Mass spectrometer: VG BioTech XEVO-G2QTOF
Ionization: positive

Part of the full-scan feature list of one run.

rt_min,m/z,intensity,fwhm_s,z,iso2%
11.42,646.246,3.0e2,4,-,-
11.42,251.184,2.0e2,9,-,-
11.42,233.077,1.6e2,12,-,-
11.42,611.199,1.1e2,5,-,-
11.42,115.086,1.1e2,10,-,-
11.42,88.075,1.0e2,13,-,-
11.43,129.112,1.8e2,20,-,-
11.43,132.139,1.3e2,7,-,-
11.43,610.193,1.2e2,11,-,-
11.43,207.164,1.0e2,9,-,-
11.44,422.317,1.5e2,5,-,-
11.45,612.176,1.0e2,13,-,-
11.47,187.126,2.9e2,11,-,-
11.47,565.144,2.3e2,17,-,-
11.47,100.078,1.8e2,9,-,-
11.47,226.175,1.8e2,9,-,-
11.47,254.149,1.7e2,6,-,-
11.47,569.367,1.2e2,8,-,-
11.49,167.034,2.7e2,5,-,-
11.49,436.344,2.6e2,5,-,-
11.49,198.153,1.9e2,6,-,-
11.49,363.156,1.8e2,11,-,-
11.49,158.151,1.2e2,8,-,-
11.49,512.808,1.1e2,8,-,-
11.49,179.063,1.1e2,9,-,-
11.49,186.977,1.1e2,8,-,-
11.51,490.287,2.6e2,7,-,-
11.51,70.065,2.2e2,7,-,-
11.51,431.242,1.6e2,6,-,-
11.51,182.192,1.5e2,13,-,-
11.51,112.087,1.4e2,13,-,-
11.51,1029.670,1.4e2,9,-,-
11.51,191.960,1.3e2,6,-,-
11.52,111.020,2.9e2,17,-,-
11.52,985.638,2.4e2,6,-,-
11.52,525.224,2.0e2,7,-,-
11.52,226.179,1.9e2,6,-,-
11.52,335.208,1.5e2,8,-,-
11.52,234.959,1.4e2,11,-,-
11.52,129.066,1.3e2,15,-,-
